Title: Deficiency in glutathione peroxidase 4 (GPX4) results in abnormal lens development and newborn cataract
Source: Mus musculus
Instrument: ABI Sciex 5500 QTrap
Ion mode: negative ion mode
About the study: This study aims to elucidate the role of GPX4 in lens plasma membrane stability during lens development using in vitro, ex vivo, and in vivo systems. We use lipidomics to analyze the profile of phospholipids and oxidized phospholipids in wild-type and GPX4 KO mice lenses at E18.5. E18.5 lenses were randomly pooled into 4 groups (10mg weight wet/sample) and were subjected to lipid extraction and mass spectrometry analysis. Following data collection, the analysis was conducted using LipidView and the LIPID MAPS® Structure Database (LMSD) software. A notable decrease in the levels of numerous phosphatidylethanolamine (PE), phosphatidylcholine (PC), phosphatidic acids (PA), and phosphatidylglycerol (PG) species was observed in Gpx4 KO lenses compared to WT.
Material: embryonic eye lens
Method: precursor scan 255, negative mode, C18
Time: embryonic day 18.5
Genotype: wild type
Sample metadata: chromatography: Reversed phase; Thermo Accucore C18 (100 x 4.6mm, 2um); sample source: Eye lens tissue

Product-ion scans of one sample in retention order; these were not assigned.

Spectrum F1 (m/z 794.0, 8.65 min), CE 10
m/z;Abundance
309.0;3750
332.9;2500
374.9;2500
389.9;2500
428.1;3333
429.9;6665
439.9;2917
443.0;3333
455.9;3750
465.9;2500
469.9;4792
484.0;2500
497.0;5835
499.9;5210
520.9;2917
521.8;3750
528.4;4375
549.9;4375
569.9;4375
585.0;3125
585.9;3333
589.9;3125
610.0;6040
613.8;2500
621.9;2500
627.9;2500
629.8;7290
633.9;4167
649.8;3125
673.9;3958
693.8;4792
695.9;2917
713.9;6875
747.8;2708
753.9;3333
793.9;10000

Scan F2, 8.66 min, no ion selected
m/z;Abundance
304.8;2040
314.6;1836
318.5;816
324.5;2856
338.9;5303
343.7;4895
359.0;6123
369.8;1020
377.8;3264
385.4;1020
395.1;4490
399.4;2448
404.5;10000
411.4;3672
468.6;4080
486.0;2448
559.4;2040
574.0;1836
614.1;3264

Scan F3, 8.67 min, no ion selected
m/z;Abundance
312.7;1666
318.1;3999
322.6;3999
339.0;5332
355.0;7002
358.9;5332
378.8;5332
387.1;5332
400.7;6001
406.0;1333
427.3;6665
449.0;6665
517.0;7998
531.3;3000
555.0;10000

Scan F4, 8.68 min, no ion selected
m/z;Abundance
300.8;1515
318.7;909
339.1;9092
348.0;3635
358.9;10000
374.0;4546
386.6;10000
398.5;606
406.0;3635
408.8;909
430.8;3030
443.3;909
447.0;2727
468.0;2424
476.0;7271
523.4;3030
530.6;3030
540.5;606
748.5;2424

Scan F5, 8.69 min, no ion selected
m/z;Abundance
339.6;2778
354.5;1389
358.3;4167
362.3;3057
379.0;10000
399.9;3611
414.6;1111
418.7;4722
427.3;3889
463.7;1666
471.5;555
500.9;3057
512.5;555
532.0;4167
580.2;4167
749.2;1111

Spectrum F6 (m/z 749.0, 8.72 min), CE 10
m/z;Abundance
299.0;540
337.0;401
353.0;575
367.1;418
381.2;418
395.0;418
421.1;523
457.0;488
458.9;418
460.9;418
462.9;645
464.9;435
483.0;697
484.9;558
494.9;627
505.0;1255
507.0;836
520.9;627
528.9;453
532.9;679
544.9;1603
552.8;488
565.0;592
568.9;453
584.9;592
602.9;435
609.0;1011
622.9;540
645.0;418
648.8;1097
668.9;1150
688.9;610
708.8;575
713.2;10000
728.9;993
748.9;3171

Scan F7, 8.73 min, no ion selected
m/z;Abundance
318.8;1482
322.6;1852
338.2;3333
342.0;1482
358.8;10000
390.4;1852
399.4;8887
422.0;3333
426.6;5557
435.5;6665
532.4;8149
551.2;3704
568.9;5928
709.5;741

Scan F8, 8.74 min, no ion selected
m/z;Abundance
301.2;4399
314.3;3601
318.6;3999
322.9;6001
355.7;2000
358.9;10000
379.1;8398
388.0;1600
398.1;7998
405.0;1600
428.4;2400
443.7;2400
458.7;5601
472.8;6401
492.0;4800
505.5;1600
510.4;2400
602.8;3201
645.3;3601
673.0;3601

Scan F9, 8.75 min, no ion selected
m/z;Abundance
301.2;1143
315.5;571
339.5;5430
359.0;10000
390.0;1285
405.2;2142
424.0;571
443.2;1428
458.3;2571
467.1;2000
471.8;1428
484.6;857
495.3;3857
518.8;2571
555.0;3000
569.2;1143
970.2;571

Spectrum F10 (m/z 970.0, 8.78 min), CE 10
m/z;Abundance
315.0;526
328.0;7104
348.1;1578
349.0;2106
367.0;6313
370.0;2632
375.0;1316
386.9;1842
402.0;1842
417.0;1316
445.0;789
450.0;2106
462.9;789
480.0;789
494.0;6577
499.8;4736
524.0;1316
546.9;1578
551.9;1053
567.8;2106
591.8;1053
600.8;2106
612.0;2368
619.9;3420
625.9;2632
652.9;1842
656.8;1842
661.9;2632
687.9;2368
701.9;789
707.9;789
761.8;2632
809.9;1578
846.0;2632
870.0;4736
969.8;10000

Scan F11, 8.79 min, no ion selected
m/z;Abundance
302.1;1356
314.4;847
322.9;2542
327.5;1017
334.2;1356
339.3;3389
359.1;8135
384.3;10000
398.9;3220
407.0;2034
418.0;1526
427.3;2373
449.2;3389
488.8;1356
540.8;678
554.0;678
557.5;1694
708.6;4407

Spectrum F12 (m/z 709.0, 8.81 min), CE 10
m/z;Abundance
301.1;1321
341.0;1226
344.1;1273
373.0;1273
377.0;1462
389.1;1462
391.0;1698
396.9;1085
399.1;1321
406.9;1226
412.9;2452
415.0;1650
440.9;1746
442.8;1792
461.0;1415
464.8;1934
480.9;1179
484.9;1698
500.9;1604
504.9;3679
524.9;2642
527.0;1604
528.9;1887
540.9;2170
545.0;2500
558.9;1321
562.8;1604
584.8;1132
588.9;1934
604.9;1226
629.0;4387
648.9;3916
668.9;1746
688.8;1650
690.9;1132
708.9;10000

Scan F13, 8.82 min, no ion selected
m/z;Abundance
314.2;3589
333.7;3589
342.0;2051
358.3;4358
380.6;8203
388.6;1538
398.6;1282
404.7;3589
409.7;3589
418.2;1794
424.5;10000
440.4;1538
452.8;2563
462.2;4614
491.4;1538
528.8;3589
541.1;2820
755.2;1025
861.6;2563

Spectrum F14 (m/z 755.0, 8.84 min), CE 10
m/z;Abundance
302.9;5771
351.0;2307
363.0;2212
371.0;2212
395.0;4038
401.0;2886
422.9;3557
429.0;2115
438.9;2788
440.9;2115
446.9;4326
450.9;3174
459.0;2788
467.0;2595
481.0;3076
482.9;2500
486.9;4424
490.9;4712
529.0;2212
530.9;4038
550.9;4231
555.0;2886
568.9;2693
570.9;4614
590.9;7114
610.9;5190
615.0;3269
626.9;3269
635.0;4136
650.9;3750
654.9;2212
694.9;4038
714.8;6152
734.9;6060
736.9;2595
754.9;10000

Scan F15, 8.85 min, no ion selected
m/z;Abundance
301.7;10000
320.9;6401
339.4;6401
345.0;4800
358.6;2000
379.2;7202
384.0;1600
396.8;2800
404.0;4800
418.8;3201
427.3;1200
436.0;6001
511.3;6001
539.2;3201
546.0;6001
554.1;2400

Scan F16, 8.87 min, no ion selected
m/z;Abundance
322.8;5796
341.2;10000
359.0;6665
366.2;1449
378.2;1740
405.5;3333
418.2;1160
427.2;3044
492.8;724
573.8;1449
600.0;1160
654.3;5508
699.2;1160

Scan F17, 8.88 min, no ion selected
m/z;Abundance
302.8;3333
320.0;444
323.0;10000
334.4;2222
342.0;1777
350.6;1333
378.9;2444
387.2;2000
406.0;3777
422.6;7109
433.5;889
455.8;5112
491.2;7998
496.8;1111
511.5;889
516.0;2666
520.5;667
543.0;4666
561.0;3110
581.0;3999
621.0;889

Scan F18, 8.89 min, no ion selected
m/z;Abundance
322.1;8530
341.0;2354
345.8;5586
358.8;6470
371.4;1765
379.5;588
388.6;3530
398.9;3530
404.9;6177
417.8;10000
426.5;6177
461.2;2354
471.2;1177
484.0;1177
494.5;2354
524.0;5884
532.9;4412
598.8;2942
723.0;2646

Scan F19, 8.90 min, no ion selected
m/z;Abundance
318.3;2413
322.6;1207
339.8;517
342.6;2069
358.7;10000
362.6;1207
378.1;4482
387.6;1724
399.8;1552
424.6;1724
439.6;5171
453.1;2413
474.0;1379
492.7;1035
532.6;862
561.0;1379
659.0;1379

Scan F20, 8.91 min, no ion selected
m/z;Abundance
319.0;1059
337.8;2825
358.2;10000
381.0;2471
402.6;1882
413.8;3293
441.6;588
527.0;471
540.9;1882
546.2;2118
561.5;2588
739.0;1059
975.0;471

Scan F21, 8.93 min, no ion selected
m/z;Abundance
301.4;2222
314.4;7407
340.5;7407
358.7;10000
367.6;1852
380.6;2222
404.0;2964
411.1;5557
427.3;8887
471.9;4075
494.0;4443
506.2;1482
562.1;2593
620.5;741
718.9;3333

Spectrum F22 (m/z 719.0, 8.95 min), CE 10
m/z;Abundance
333.0;1562
348.9;1459
391.0;1459
423.0;1597
424.9;1979
432.9;1979
440.9;1771
446.9;2605
453.0;2188
455.0;2222
469.0;1562
474.9;1389
478.9;1528
491.0;2153
494.9;1909
496.9;1423
498.9;1320
508.8;2222
515.0;2812
532.9;1459
534.9;3298
552.9;2257
554.9;3020
558.9;2881
572.9;1389
578.9;1632
591.0;2327
592.9;1320
595.0;1562
598.9;2291
618.9;2291
638.9;3506
658.9;4619
678.9;4307
698.8;3611
718.9;10000

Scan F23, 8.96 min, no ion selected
m/z;Abundance
304.8;946
314.6;1351
322.0;2837
326.8;1081
343.0;3242
358.9;10000
366.6;811
385.6;1351
388.9;676
406.6;811
419.2;2162
431.4;811
446.0;2162
450.8;2703
470.1;1487
492.5;1487
531.3;405
562.1;6484

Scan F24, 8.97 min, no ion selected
m/z;Abundance
301.7;652
318.8;870
322.9;2174
341.4;2174
344.3;3044
358.8;8696
368.8;3479
376.0;2610
384.1;10000
427.3;652
499.8;1740
526.1;2610
535.4;1522
569.2;1522
590.2;870

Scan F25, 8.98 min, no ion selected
m/z;Abundance
302.8;2903
321.5;4033
359.9;6772
382.3;3872
408.7;3225
422.0;1936
423.8;10000
450.0;645
471.9;2097
532.5;645
561.8;1290
568.0;2419
573.6;968

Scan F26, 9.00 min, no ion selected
m/z;Abundance
301.8;1125
316.0;2749
322.0;500
341.3;10000
353.5;500
358.9;1500
379.4;1250
403.4;4375
411.8;625
419.0;4500
431.1;3374
456.0;1000
562.2;1750
574.6;750
910.5;500

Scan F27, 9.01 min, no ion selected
m/z;Abundance
301.4;3999
323.4;4668
338.6;2223
358.6;10000
381.0;6670
387.2;2223
404.0;889
410.5;667
419.0;7998
455.5;444
530.4;2666
562.0;4668

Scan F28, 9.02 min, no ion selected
m/z;Abundance
300.3;476
321.5;1904
340.2;10000
354.0;635
365.0;3333
370.0;1904
388.0;1746
398.9;1904
406.1;1746
419.2;2222
443.1;1904
478.6;952
483.8;2380
494.0;1428
501.1;3015
532.2;1587
552.9;3015
559.9;2856
564.3;2380
891.6;1587

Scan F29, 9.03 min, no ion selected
m/z;Abundance
301.7;1389
314.8;2222
322.4;2778
359.1;10000
370.5;1111
384.0;1111
401.0;4722
404.9;9443
423.5;555
439.5;3611
463.5;555
474.0;2222
491.5;8335
532.5;1945
562.2;1389
767.5;1111

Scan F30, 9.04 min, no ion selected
m/z;Abundance
301.5;2106
314.4;1842
319.7;2632
338.9;10000
354.3;4736
358.4;3157
368.4;2632
373.4;3157
383.7;3684
392.8;5264
401.5;1053
405.2;1053
420.9;8945
436.4;2632
448.5;3157
493.4;5791
513.0;3157
535.0;2368
561.4;1316
567.3;789
749.0;2368
